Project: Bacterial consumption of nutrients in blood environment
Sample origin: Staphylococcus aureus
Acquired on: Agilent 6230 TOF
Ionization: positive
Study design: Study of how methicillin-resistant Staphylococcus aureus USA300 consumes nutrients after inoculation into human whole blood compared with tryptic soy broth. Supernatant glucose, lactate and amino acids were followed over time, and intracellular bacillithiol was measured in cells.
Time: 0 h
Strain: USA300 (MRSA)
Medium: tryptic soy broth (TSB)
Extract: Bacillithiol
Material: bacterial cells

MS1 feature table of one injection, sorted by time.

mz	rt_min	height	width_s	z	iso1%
114.557	12.26	1.8e4	15	-	-
132.071	12.26	1.7e4	8	-	-
132.570	12.26	1.4e4	10	-	-
240.031	12.26	1.3e4	9	-	-
181.991	12.26	1.3e4	7	-	-
321.980	12.26	1.2e4	5	-	-
68.020	12.26	1.1e4	32	-	-
151.951	12.26	1.0e4	4	-	-
199.082	12.26	1.0e4	16	-	-
209.995	12.26	9.8e3	7	-	-
323.979	12.26	9.6e3	4	-	-
297.061	12.26	9.3e3	7	-	-
97.517	12.26	9.2e3	7	-	-
237.111	12.26	9.0e3	15	-	-
257.128	12.26	7.1e3	13	-	-
299.048	12.28	3.5e4	14	-	-
128.024	12.28	3.1e4	5	-	-
232.110	12.28	2.9e4	12	-	-
353.126	12.28	2.3e4	14	-	-
376.318	12.28	2.2e4	10	2	46
409.191	12.28	1.8e4	9	-	-
337.960	12.28	1.3e4	5	-	-
67.522	12.28	1.2e4	13	-	-
126.566	12.28	1.2e4	19	-	-
339.958	12.28	8.8e3	4	-	-
62.059	12.28	8.2e3	161	-	-
170.060	12.30	2.9e4	19	-	-
228.012	12.30	2.9e4	12	-	-
232.106	12.30	2.8e4	31	-	-
85.033	12.30	2.3e4	15	-	-
210.087	12.30	2.2e4	9	-	-
171.576	12.30	2.0e4	6	-	-
132.534	12.30	2.0e4	9	-	-
216.089	12.30	1.9e4	11	-	-
282.037	12.30	1.9e4	19	-	-
301.058	12.30	1.8e4	10	-	-
192.019	12.30	1.4e4	6	-	-
199.013	12.30	1.2e4	9	-	-
140.965	12.30	9.4e3	6	-	-
251.185	12.30	8.5e3	5	-	-
